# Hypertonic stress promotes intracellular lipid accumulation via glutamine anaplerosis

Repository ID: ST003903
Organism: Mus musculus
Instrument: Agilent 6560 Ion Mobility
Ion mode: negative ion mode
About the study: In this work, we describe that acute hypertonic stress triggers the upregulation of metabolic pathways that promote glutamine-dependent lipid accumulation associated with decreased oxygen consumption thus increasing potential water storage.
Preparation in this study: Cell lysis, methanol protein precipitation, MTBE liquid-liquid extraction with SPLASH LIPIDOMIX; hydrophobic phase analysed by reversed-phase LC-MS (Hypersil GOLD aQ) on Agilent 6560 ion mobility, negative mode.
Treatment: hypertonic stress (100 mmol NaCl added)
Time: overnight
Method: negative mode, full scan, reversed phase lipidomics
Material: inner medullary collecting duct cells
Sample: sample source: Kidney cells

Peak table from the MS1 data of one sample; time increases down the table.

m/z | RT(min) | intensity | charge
417.0129 | 20.55 | 1.6e4 | -
293.0024 | 20.55 | 1.1e4 | -
259.0010 | 20.57 | 2.3e4 | -
1013.0638 | 20.57 | 1.2e4 | -
369.0014 | 20.58 | 1.7e4 | -
371.0096 | 20.58 | 1.6e4 | -
304.9972 | 20.58 | 1.6e4 | -
367.0092 | 20.58 | 1.6e4 | -
255.0031 | 20.58 | 1.1e4 | -
391.0061 | 20.60 | 2.0e4 | -
265.0088 | 20.63 | 1.0e4 | -
399.0116 | 20.65 | 1.7e4 | -
295.0015 | 20.68 | 1.4e4 | -
369.0334 | 20.68 | 1.1e4 | -
111.0450 | 20.68 | 1.0e4 | -
205.0066 | 20.68 | 8.7e3 | -
659.0340 | 20.70 | 1.4e4 | -
267.0050 | 20.70 | 1.2e4 | -
299.0005 | 20.73 | 1.7e4 | -
229.0074 | 20.73 | 9.5e3 | -
127.0398 | 20.75 | 8.6e3 | -
231.0038 | 20.77 | 1.4e4 | -
238.9947 | 20.78 | 8.3e3 | -
207.0049 | 20.78 | 8.1e3 | -
313.2379 | 20.80 | 9.0e3 | -
299.1853 | 20.82 | 8.3e3 | -
305.0055 | 20.83 | 1.4e4 | -
242.9916 | 20.85 | 1.4e4 | -
369.0334 | 20.85 | 1.2e4 | -
317.1597 | 20.85 | 9.2e3 | -
1015.0627 | 20.87 | 1.1e4 | -
154.9928 | 20.88 | 1.0e4 | -
215.1282 | 20.88 | 8.5e3 | -
270.9987 | 20.90 | 1.1e4 | -
271.0171 | 20.90 | 8.8e3 | -
337.0080 | 20.92 | 1.4e4 | -
199.0003 | 20.92 | 8.1e3 | -
257.1387 | 20.92 | 8.0e3 | -
305.0204 | 20.93 | 1.1e4 | -
283.0025 | 20.95 | 1.4e4 | -
266.9879 | 20.95 | 1.1e4 | -
244.9960 | 20.97 | 1.4e4 | -
255.0050 | 20.97 | 1.1e4 | -
253.0084 | 20.97 | 8.1e3 | -
264.9911 | 21.00 | 1.4e4 | -
299.1495 | 21.02 | 8.3e3 | -
336.9990 | 21.05 | 1.6e4 | -
419.0136 | 21.07 | 1.5e4 | -
647.0339 | 21.07 | 1.5e4 | -
170.9876 | 21.07 | 8.7e3 | -
323.0095 | 21.08 | 2.3e4 | -
451.0163 | 21.08 | 1.7e4 | -
279.0015 | 21.08 | 1.2e4 | -
307.0030 | 21.10 | 2.0e4 | -
387.0147 | 21.10 | 1.7e4 | -
271.0047 | 21.10 | 1.1e4 | -
405.0146 | 21.12 | 2.3e4 | -
228.9909 | 21.12 | 1.2e4 | -
207.0048 | 21.12 | 8.5e3 | -
305.0062 | 21.13 | 1.4e4 | -
251.0010 | 21.17 | 1.2e4 | -
232.9851 | 21.17 | 1.0e4 | -
335.0057 | 21.18 | 1.5e4 | -
209.0031 | 21.20 | 1.2e4 | -
214.9951 | 21.20 | 1.2e4 | -
337.0078 | 21.23 | 1.4e4 | -
292.9992 | 21.23 | 1.2e4 | -
273.0093 | 21.25 | 1.6e4 | -
304.9960 | 21.26 | 1.3e4 | -
198.9999 | 21.26 | 8.3e3 | -
205.0063 | 21.26 | 8.1e3 | -
255.0046 | 21.28 | 1.2e4 | -
321.0074 | 21.30 | 1.6e4 | -
1165.0767 | 21.30 | 8.2e3 | -
383.0116 | 21.31 | 1.9e4 | -
331.0034 | 21.31 | 1.8e4 | -
241.0068 | 21.31 | 1.5e4 | -
266.9987 | 21.31 | 1.2e4 | -
230.9969 | 21.31 | 1.2e4 | -
357.0041 | 21.33 | 1.9e4 | -
242.9900 | 21.33 | 1.6e4 | -
639.0345 | 21.33 | 1.4e4 | -
733.0415 | 21.38 | 1.4e4 | -
231.0036 | 21.38 | 1.1e4 | -
230.9873 | 21.40 | 1.2e4 | -
243.0043 | 21.40 | 1.0e4 | -
369.0331 | 21.41 | 1.2e4 | -
222.9991 | 21.43 | 1.1e4 | -
127.0398 | 21.43 | 9.8e3 | -
294.9979 | 21.46 | 1.2e4 | -
953.0600 | 21.48 | 1.1e4 | -
357.1899 | 21.48 | 8.9e3 | -
230.9964 | 21.50 | 1.2e4 | -
176.9981 | 21.50 | 1.2e4 | -
166.9937 | 21.50 | 8.5e3 | -
303.0040 | 21.51 | 1.4e4 | -
587.0275 | 21.56 | 1.5e4 | -
305.0055 | 21.56 | 1.3e4 | -
255.0042 | 21.56 | 1.1e4 | -
202.9950 | 21.56 | 8.3e3 | -
